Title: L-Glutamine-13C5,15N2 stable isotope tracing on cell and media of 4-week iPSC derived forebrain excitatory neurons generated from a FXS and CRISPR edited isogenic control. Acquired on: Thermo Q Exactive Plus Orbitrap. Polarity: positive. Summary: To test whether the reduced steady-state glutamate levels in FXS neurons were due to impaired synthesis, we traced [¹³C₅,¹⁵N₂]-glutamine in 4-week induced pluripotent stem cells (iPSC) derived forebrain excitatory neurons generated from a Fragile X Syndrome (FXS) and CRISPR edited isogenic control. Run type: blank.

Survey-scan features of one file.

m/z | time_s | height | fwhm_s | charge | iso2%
90.055 | 475 | 1.4e6 | 8 | - | -
110.072 | 477 | 6.0e7 | 16 | 1 | -
136.077 | 477 | 5.6e6 | 7 | - | -
93.045 | 477 | 2.0e6 | 13 | - | -
79.034 | 477 | 1.8e6 | 14 | - | -
262.096 | 477 | 1.2e6 | 18 | - | -
316.140 | 478 | 9.3e8 | 18 | 1 | 2
156.077 | 478 | 2.4e8 | 8 | 1 | 1
338.122 | 478 | 5.1e7 | 18 | 1 | 2
315.137 | 478 | 2.0e7 | 18 | - | -
162.097 | 478 | 5.0e6 | 16 | - | -
157.074 | 478 | 2.3e6 | 16 | - | -
144.066 | 478 | 1.8e6 | 13 | - | -
314.133 | 478 | 1.4e6 | 13 | - | -
85.029 | 478 | 1.4e6 | 8 | - | -
232.111 | 478 | 1.2e6 | 21 | - | -
318.129 | 480 | 3.8e7 | 17 | 1 | 2
196.098 | 480 | 9.5e6 | 11 | - | -
315.144 | 480 | 9.3e6 | 17 | - | -
178.074 | 480 | 5.0e6 | 10 | - | -
354.096 | 480 | 4.5e6 | 21 | 1 | 8
198.087 | 480 | 2.4e6 | 15 | - | -
198.097 | 480 | 1.7e6 | 11 | - | -
131.066 | 480 | 1.4e6 | 13 | - | -
504.189 | 480 | 1.4e6 | 25 | - | -
337.117 | 480 | 1.3e6 | 15 | - | -
283.042 | 480 | 1.1e6 | 11 | - | -
300.119 | 481 | 1.7e6 | 17 | - | -
316.110 | 481 | 1.4e6 | 13 | - | -
89.055 | 482 | 7.6e7 | 6 | - | -
135.060 | 482 | 5.0e6 | 6 | - | -
135.067 | 482 | 2.1e6 | 6 | - | -
131.118 | 484 | 1.1e7 | 7 | - | -
138.068 | 484 | 2.3e6 | 6 | - | -
413.213 | 485 | 2.5e7 | 13 | 1 | 4
136.058 | 485 | 3.4e6 | 14 | - | -
111.056 | 485 | 1.7e6 | 51 | - | -
154.073 | 485 | 1.4e6 | 6 | - | -
136.052 | 485 | 1.2e6 | 11 | - | -
107.066 | 488 | 3.0e6 | 14 | - | -
130.081 | 488 | 1.4e6 | 14 | - | -
136.064 | 490 | 6.3e8 | 14 | 1 | 1
177.090 | 490 | 5.1e7 | 16 | 1 | -
251.160 | 490 | 9.5e6 | 10 | 1 | -
135.067 | 490 | 4.6e6 | 8 | - | -
88.052 | 490 | 3.7e6 | 14 | - | -
146.092 | 490 | 3.2e6 | 13 | - | -
152.080 | 490 | 1.3e6 | 14 | - | -
176.087 | 490 | 1.3e6 | 17 | - | -
154.087 | 491 | 7.4e8 | 16 | 1 | 1
89.055 | 491 | 1.7e8 | 13 | - | -
153.084 | 491 | 1.9e7 | 14 | - | -
135.060 | 491 | 1.8e7 | 13 | - | -
107.079 | 491 | 1.4e7 | 14 | - | -
153.090 | 491 | 1.2e7 | 14 | 1 | 9
147.078 | 491 | 3.0e6 | 18 | 1 | -
129.068 | 491 | 1.7e6 | 17 | - | -
88.058 | 491 | 1.5e6 | 13 | - | -
136.069 | 492 | 5.5e6 | 13 | - | -
136.059 | 492 | 3.3e6 | 11 | - | -
91.071 | 492 | 1.5e6 | 17 | - | -
139.123 | 492 | 1.0e6 | 438 | - | -
176.069 | 494 | 7.5e6 | 23 | - | -
72.081 | 494 | 2.4e6 | 8 | - | -
131.118 | 495 | 4.8e7 | 20 | 1 | -
268.102 | 495 | 1.0e7 | 14 | 1 | -
250.092 | 495 | 1.7e6 | 16 | 1 | -
158.059 | 495 | 1.1e6 | 23 | - | -
290.084 | 497 | 7.9e6 | 11 | 1 | -
154.100 | 497 | 1.1e6 | 6 | - | -
107.079 | 499 | 5.4e6 | 9 | - | -
74.097 | 501 | 8.7e6 | 34 | - | -
365.105 | 501 | 7.8e6 | 19 | 1 | -
115.123 | 501 | 1.5e6 | 79 | - | -
132.121 | 502 | 2.6e6 | 11 | 1 | -
116.071 | 502 | 2.2e6 | 74 | - | -
238.092 | 502 | 1.8e6 | 30 | - | -
381.079 | 502 | 1.1e6 | 27 | - | -
267.097 | 504 | 2.5e6 | 10 | - | -
88.076 | 505 | 5.0e6 | 37 | - | -
113.108 | 505 | 4.5e6 | 34 | - | -
72.081 | 505 | 2.8e6 | 39 | - | -
120.045 | 505 | 1.3e6 | 11 | 1 | -
178.059 | 509 | 3.2e6 | 26 | - | -
234.077 | 511 | 4.3e6 | 27 | - | -
130.159 | 511 | 1.7e6 | 67 | - | -
203.114 | 511 | 1.1e6 | 12 | 1 | -
111.092 | 512 | 2.4e6 | 93 | - | -
157.080 | 514 | 4.7e6 | 9 | 1 | -
260.074 | 514 | 3.1e6 | 26 | - | -
249.144 | 514 | 1.4e6 | 12 | 1 | -
106.050 | 515 | 7.0e6 | 12 | 1 | 1
154.074 | 515 | 4.1e6 | 12 | - | -
83.061 | 515 | 1.9e6 | 33 | 1 | -
250.051 | 515 | 1.8e6 | 29 | 1 | -
86.097 | 521 | 1.4e6 | 16 | - | -
132.102 | 524 | 2.9e6 | 20 | - | -
220.082 | 524 | 1.4e6 | 16 | 1 | -
239.106 | 525 | 6.5e6 | 6 | 1 | -
471.218 | 525 | 4.1e6 | 12 | 1 | 4
493.200 | 525 | 3.0e6 | 10 | 1 | 5
261.088 | 525 | 2.8e6 | 6 | - | -
115.123 | 528 | 1.5e6 | 29 | - | -
123.041 | 531 | 1.4e6 | 46 | - | -
88.076 | 535 | 4.6e6 | 6 | - | -
74.097 | 537 | 8.2e6 | 10 | - | -
132.102 | 537 | 2.5e6 | 12 | - | -
123.055 | 537 | 1.5e6 | 16 | - | -
86.097 | 537 | 1.3e6 | 13 | - | -
131.118 | 540 | 3.6e6 | 13 | - | -
277.151 | 540 | 1.7e6 | 15 | 1 | -
74.097 | 541 | 8.4e6 | 12 | - | -
111.092 | 541 | 2.3e6 | 35 | - | -
72.081 | 543 | 2.7e6 | 23 | - | -
123.055 | 546 | 1.5e6 | 6 | - | -
113.108 | 547 | 4.6e6 | 54 | - | -
123.041 | 547 | 1.4e6 | 16 | - | -
192.033 | 551 | 1.1e6 | 23 | 1 | 6
132.102 | 553 | 2.4e6 | 12 | - | -
86.097 | 553 | 1.2e6 | 10 | - | -
241.031 | 556 | 3.3e6 | 12 | 1 | 8
74.097 | 562 | 8.9e6 | 17 | 1 | -
309.165 | 564 | 1.9e7 | 13 | 1 | 2
331.147 | 564 | 1.6e7 | 13 | 1 | 2
291.155 | 564 | 5.3e6 | 13 | 1 | 1
347.121 | 564 | 2.9e6 | 14 | 1 | 7
132.102 | 564 | 2.3e6 | 14 | - | -
171.113 | 564 | 1.5e6 | 19 | - | -
211.105 | 564 | 1.3e6 | 12 | 1 | -
74.097 | 566 | 1.0e7 | 20 | 1 | -
104.107 | 566 | 6.9e6 | 4 | - | -
131.118 | 566 | 3.0e6 | 14 | - | -
123.055 | 566 | 1.7e6 | 20 | - | -
114.092 | 566 | 1.1e6 | 7 | - | -
123.041 | 567 | 1.4e6 | 9 | - | -
86.097 | 572 | 1.3e6 | 12 | - | -
132.102 | 573 | 2.4e6 | 7 | - | -
123.055 | 573 | 1.7e6 | 7 | - | -
130.159 | 573 | 1.4e6 | 9 | - | -
104.107 | 575 | 2.4e8 | 9 | - | -
88.076 | 579 | 5.0e6 | 30 | - | -
113.108 | 579 | 4.5e6 | 10 | - | -
403.084 | 579 | 2.7e6 | 12 | 1 | 8
111.092 | 579 | 2.2e6 | 24 | - | -
104.103 | 579 | 1.7e6 | 10 | - | -
425.066 | 579 | 1.6e6 | 12 | 1 | 9
105.111 | 580 | 1.4e7 | 16 | 1 | -
72.081 | 580 | 2.6e6 | 25 | - | -
123.055 | 580 | 1.8e6 | 14 | - | -
115.123 | 580 | 1.4e6 | 25 | - | -
104.107 | 582 | 2.4e8 | 10 | 1 | -
132.102 | 582 | 2.4e6 | 7 | - | -
86.097 | 582 | 1.3e6 | 32 | - | -
72.082 | 583 | 2.2e6 | 9 | - | -
104.107 | 586 | 1.5e8 | 6 | - | -
123.055 | 588 | 1.8e6 | 12 | - | -
114.092 | 588 | 1.1e6 | 19 | - | -
90.092 | 589 | 1.2e6 | 95 | 1 | -
132.102 | 590 | 2.6e6 | 16 | - | -
359.153 | 593 | 2.2e6 | 13 | 1 | -
115.123 | 593 | 1.5e6 | 19 | - | -
265.112 | 595 | 4.0e7 | 29 | 1 | 5
122.071 | 595 | 1.2e7 | 29 | 1 | -
74.097 | 595 | 9.8e6 | 14 | - | -
114.092 | 595 | 1.6e6 | 13 | - | -
130.159 | 595 | 1.5e6 | 24 | - | -
173.140 | 595 | 1.5e6 | 14 | 1 | -
337.171 | 596 | 2.1e8 | 16 | 1 | 2
144.048 | 596 | 4.8e6 | 29 | 1 | -
217.129 | 596 | 2.2e6 | 14 | 1 | -
293.182 | 596 | 1.5e6 | 14 | 1 | -
175.119 | 599 | 6.7e6 | 13 | 1 | -
471.218 | 599 | 6.6e6 | 14 | 1 | 4
309.165 | 600 | 5.2e7 | 13 | 1 | 2
291.155 | 600 | 1.0e7 | 13 | 1 | 2
88.076 | 600 | 4.9e6 | 30 | - | -
128.071 | 600 | 1.6e6 | 10 | - | -
147.113 | 602 | 2.3e6 | 20 | - | -
123.055 | 602 | 1.6e6 | 7 | - | -
493.200 | 602 | 1.4e6 | 17 | 1 | -
331.147 | 603 | 5.8e6 | 14 | 1 | -
84.081 | 603 | 2.0e6 | 17 | 1 | -
520.253 | 603 | 1.0e6 | 13 | 1 | -
112.087 | 606 | 3.4e6 | 23 | 1 | -
114.092 | 606 | 1.3e6 | 26 | - | -
123.041 | 609 | 1.5e6 | 12 | - | -
130.159 | 609 | 1.3e6 | 12 | - | -
86.097 | 609 | 1.0e6 | 7 | - | -
156.077 | 611 | 3.6e6 | 27 | - | -
110.072 | 612 | 1.1e6 | 19 | - | -
131.118 | 615 | 2.6e6 | 13 | - | -
442.147 | 616 | 1.3e6 | 12 | 1 | -
413.213 | 618 | 1.5e7 | 26 | 1 | 3
74.097 | 618 | 8.1e6 | 4 | - | -
123.055 | 619 | 1.7e6 | 6 | - | -
115.123 | 622 | 1.3e6 | 17 | - | -
74.097 | 624 | 8.6e6 | 28 | - | -
131.118 | 624 | 2.6e6 | 12 | - | -
86.097 | 624 | 1.2e6 | 62 | - | -
88.076 | 627 | 4.9e6 | 9 | - | -
123.041 | 627 | 1.7e6 | 19 | - | -
132.102 | 628 | 2.5e6 | 35 | - | -
113.108 | 632 | 4.4e6 | 23 | - | -
156.077 | 632 | 3.9e6 | 28 | - | -
111.092 | 632 | 2.2e6 | 39 | - | -
110.072 | 632 | 1.2e6 | 23 | - | -
74.097 | 640 | 9.2e6 | 26 | - | -
171.113 | 640 | 1.5e6 | 230 | - | -
115.123 | 640 | 1.5e6 | 30 | - | -
316.140 | 642 | 1.0e6 | 17 | 1 | -
123.055 | 644 | 2.2e6 | 26 | - | -
267.173 | 644 | 1.2e6 | 23 | - | -
88.076 | 647 | 5.1e6 | 30 | - | -
113.108 | 648 | 4.6e6 | 23 | - | -
111.092 | 648 | 2.5e6 | 23 | - | -
213.098 | 648 | 1.0e6 | 25 | 1 | 5
132.102 | 650 | 2.1e6 | 7 | - | -
116.071 | 651 | 2.2e6 | 61 | - | -
309.165 | 657 | 9.6e6 | 17 | 1 | 2
132.102 | 657 | 1.9e6 | 7 | - | -
115.123 | 657 | 1.5e6 | 20 | - | -
413.213 | 660 | 1.9e6 | 28 | 1 | 3
331.147 | 660 | 1.4e6 | 19 | 1 | -
74.097 | 664 | 9.1e6 | 17 | - | -
156.077 | 670 | 2.0e6 | 15 | - | -
123.056 | 674 | 1.9e6 | 31 | - | -
88.076 | 676 | 5.2e6 | 20 | - | -
74.097 | 677 | 8.5e6 | 10 | - | -
113.108 | 677 | 4.3e6 | 25 | - | -
156.077 | 686 | 1.6e6 | 39 | - | -
131.118 | 693 | 2.8e6 | 38 | - | -
164.067 | 693 | 1.2e6 | 472 | - | -
113.108 | 695 | 4.1e6 | 7 | - | -
111.092 | 695 | 2.2e6 | 7 | - | -
132.102 | 695 | 1.9e6 | 15 | - | -
74.097 | 698 | 8.9e6 | 16 | - | -
115.123 | 698 | 1.4e6 | 48 | - | -
123.055 | 701 | 2.1e6 | 19 | - | -
116.071 | 701 | 1.8e6 | 25 | - | -
132.102 | 701 | 1.8e6 | 15 | - | -
74.097 | 706 | 8.4e6 | 7 | - | -
74.097 | 709 | 8.3e6 | 6 | - | -
131.118 | 712 | 2.8e6 | 9 | - | -
123.041 | 715 | 1.8e6 | 103 | - | -
132.102 | 715 | 1.7e6 | 7 | - | -
74.097 | 717 | 7.4e6 | 7 | - | -
123.055 | 717 | 2.0e6 | 19 | - | -
128.954 | 717 | 1.3e6 | 74 | - | -
74.097 | 721 | 8.8e6 | 10 | - | -
131.118 | 722 | 3.0e6 | 10 | - | -
130.159 | 722 | 1.5e6 | 158 | - | -
132.102 | 727 | 1.8e6 | 30 | - | -
113.108 | 728 | 4.5e6 | 17 | - | -
131.118 | 728 | 3.1e6 | 10 | - | -
115.123 | 728 | 1.3e6 | 14 | - | -
251.160 | 735 | 8.1e7 | 30 | - | -
273.142 | 735 | 2.4e6 | 20 | - | -
147.113 | 735 | 2.4e6 | 41 | - | -
114.092 | 737 | 2.3e6 | 33 | - | -
74.061 | 737 | 1.0e6 | 39 | 1 | -
131.118 | 738 | 3.3e6 | 12 | - | -
115.123 | 738 | 1.5e6 | 38 | - | -
88.076 | 740 | 5.7e6 | 67 | - | -
252.163 | 741 | 8.7e6 | 30 | - | -
233.149 | 741 | 5.8e6 | 29 | - | -
234.133 | 741 | 2.0e6 | 30 | 1 | -
215.139 | 741 | 1.2e6 | 29 | - | -
72.081 | 743 | 2.5e6 | 22 | - | -
123.041 | 743 | 1.5e6 | 30 | - | -
198.112 | 743 | 1.0e6 | 32 | - | -
462.248 | 748 | 1.9e6 | 19 | 1 | 5
84.081 | 750 | 1.2e7 | 7 | 1 | -
191.077 | 750 | 2.7e6 | 25 | - | -
191.103 | 753 | 2.4e6 | 19 | 1 | -
128.071 | 753 | 1.1e6 | 6 | 1 | 10
147.113 | 754 | 5.5e7 | 12 | 1 | -
130.086 | 754 | 3.4e7 | 17 | 1 | -
413.213 | 754 | 4.3e6 | 22 | 1 | -
148.116 | 754 | 3.8e6 | 19 | 1 | -
131.090 | 754 | 2.4e6 | 16 | 1 | -
358.200 | 754 | 1.7e6 | 17 | 1 | 4
169.095 | 754 | 1.2e6 | 17 | - | -
129.102 | 756 | 2.2e6 | 13 | 1 | -
132.102 | 756 | 1.9e6 | 39 | - | -
116.071 | 757 | 2.1e6 | 48 | - | -
128.071 | 760 | 1.3e6 | 9 | - | -
74.097 | 764 | 1.1e7 | 16 | - | -
131.118 | 764 | 3.1e6 | 26 | - | -
72.081 | 764 | 2.6e6 | 19 | - | -
111.092 | 764 | 2.3e6 | 19 | - | -
113.108 | 766 | 4.7e6 | 7 | - | -
123.055 | 767 | 2.3e6 | 39 | - | -
123.041 | 767 | 1.5e6 | 16 | - | -
128.071 | 767 | 1.2e6 | 6 | - | -
72.081 | 770 | 2.6e6 | 13 | - | -
111.092 | 770 | 2.3e6 | 12 | - | -
74.097 | 771 | 1.1e7 | 6 | 1 | -
115.123 | 771 | 1.4e6 | 10 | - | -
88.076 | 773 | 6.1e6 | 12 | - | -
114.092 | 773 | 1.3e6 | 12 | - | -
123.055 | 776 | 2.3e6 | 7 | - | -
132.102 | 776 | 1.3e6 | 10 | - | -
74.097 | 779 | 1.1e7 | 13 | - | -
113.108 | 779 | 4.9e6 | 17 | - | -
111.092 | 782 | 2.2e6 | 14 | - | -
114.092 | 782 | 1.3e6 | 16 | - | -
175.119 | 783 | 1.3e8 | 27 | 1 | -
197.101 | 783 | 3.4e6 | 26 | 1 | -
131.118 | 783 | 3.0e6 | 7 | - | -
386.206 | 783 | 2.0e6 | 27 | 1 | 5
176.116 | 783 | 2.0e6 | 26 | 1 | -
371.212 | 783 | 1.7e6 | 16 | 1 | -
181.139 | 783 | 1.5e6 | 26 | - | -
130.098 | 783 | 1.4e6 | 27 | 1 | -
123.040 | 783 | 1.3e6 | 4 | - | -
349.230 | 783 | 1.3e6 | 17 | 1 | -
158.092 | 783 | 1.2e6 | 26 | - | -
116.071 | 784 | 2.7e6 | 38 | - | -
219.109 | 784 | 1.9e6 | 22 | 1 | -
219.083 | 786 | 1.2e6 | 29 | 1 | -
74.061 | 786 | 1.1e6 | 10 | 1 | -
74.097 | 789 | 1.1e7 | 7 | 1 | -
88.076 | 789 | 5.8e6 | 16 | - | -
113.108 | 789 | 4.6e6 | 7 | - | -
131.118 | 789 | 3.0e6 | 9 | - | -
130.159 | 789 | 1.5e6 | 54 | - | -
123.055 | 792 | 2.3e6 | 14 | - | -
123.041 | 792 | 1.6e6 | 23 | - | -
113.108 | 796 | 4.6e6 | 9 | - | -
131.118 | 797 | 3.0e6 | 9 | - | -
123.055 | 805 | 2.3e6 | 15 | - | -
112.087 | 805 | 1.5e6 | 55 | - | -
128.954 | 808 | 1.2e6 | 20 | - | -
131.118 | 809 | 3.0e6 | 15 | - | -
74.061 | 809 | 1.1e6 | 33 | - | -
123.041 | 811 | 1.7e6 | 16 | 1 | -
114.092 | 816 | 1.4e6 | 32 | - | -
88.076 | 818 | 5.7e6 | 9 | - | -
123.041 | 818 | 1.7e6 | 7 | - | -
74.097 | 819 | 1.1e7 | 9 | - | -
74.097 | 826 | 1.1e7 | 10 | 1 | -
115.123 | 826 | 1.4e6 | 25 | - | -
131.118 | 828 | 3.1e6 | 22 | - | -
132.102 | 828 | 1.5e6 | 152 | - | -
74.097 | 829 | 1.0e7 | 6 | 1 | -
128.954 | 829 | 1.5e6 | 29 | - | -
123.041 | 831 | 1.8e6 | 17 | - | -
123.055 | 832 | 2.5e6 | 13 | - | -
113.108 | 837 | 4.3e6 | 6 | - | -
74.097 | 838 | 9.9e6 | 6 | - | -
114.092 | 840 | 1.3e6 | 9 | - | -
88.076 | 850 | 5.8e6 | 6 | - | -
74.097 | 854 | 1.1e7 | 13 | - | -
128.954 | 854 | 1.5e6 | 38 | - | -
88.076 | 855 | 5.7e6 | 6 | - | -
123.056 | 855 | 2.6e6 | 12 | - | -
123.041 | 855 | 1.7e6 | 13 | - | -
123.041 | 863 | 1.7e6 | 23 | - | -
123.056 | 864 | 2.7e6 | 7 | - | -
113.108 | 866 | 4.9e6 | 39 | - | -
88.076 | 867 | 6.0e6 | 17 | - | -
131.118 | 867 | 3.5e6 | 51 | - | -
115.123 | 867 | 1.4e6 | 16 | - | -
74.097 | 871 | 1.2e7 | 20 | - | -
123.056 | 873 | 2.7e6 | 16 | - | -
114.092 | 873 | 1.5e6 | 38 | - | -
88.076 | 877 | 6.2e6 | 10 | - | -
123.056 | 887 | 2.7e6 | 6 | - | -
74.097 | 889 | 1.3e7 | 6 | - | -
74.097 | 896 | 1.2e7 | 9 | - | -
88.076 | 896 | 6.5e6 | 20 | - | -
113.108 | 896 | 5.1e6 | 12 | - | -
131.118 | 896 | 3.6e6 | 16 | - | -
72.081 | 896 | 3.4e6 | 119 | - | -
74.097 | 899 | 1.2e7 | 6 | - | -
123.041 | 899 | 1.7e6 | 19 | - | -
123.056 | 903 | 2.9e6 | 26 | - | -
72.081 | 908 | 3.4e6 | 10 | - | -
131.118 | 908 | 3.2e6 | 19 | - | -
74.061 | 908 | 1.1e6 | 104 | - | -
115.123 | 911 | 1.6e6 | 39 | - | -
114.092 | 914 | 1.6e6 | 17 | - | -
88.076 | 915 | 6.1e6 | 10 | - | -
123.056 | 919 | 2.8e6 | 9 | - | -
113.108 | 927 | 5.0e6 | 39 | - | -
131.118 | 927 | 3.0e6 | 12 | - | -
88.076 | 928 | 6.5e6 | 7 | - | -
88.076 | 935 | 6.8e6 | 13 | - | -
115.123 | 935 | 1.6e6 | 17 | - | -
72.081 | 937 | 3.9e6 | 31 | - | -
128.954 | 938 | 1.6e6 | 64 | - | -
74.097 | 941 | 1.4e7 | 16 | - | -
130.159 | 941 | 1.8e6 | 112 | - | -
90.092 | 941 | 1.3e6 | 213 | - | -
74.097 | 950 | 1.2e7 | 6 | - | -
72.081 | 951 | 4.2e6 | 16 | - | -
123.056 | 953 | 3.1e6 | 33 | - | -
88.076 | 957 | 6.6e6 | 23 | - | -
131.118 | 957 | 3.4e6 | 32 | - | -
113.108 | 963 | 5.4e6 | 25 | - | -
74.097 | 964 | 1.3e7 | 6 | - | -
123.056 | 966 | 3.2e6 | 13 | - | -
74.097 | 967 | 1.3e7 | 6 | - | -
88.076 | 969 | 6.3e6 | 10 | - | -
88.076 | 973 | 6.3e6 | 9 | - | -
132.102 | 973 | 1.2e6 | 10 | - | -
72.081 | 983 | 4.9e6 | 29 | - | -
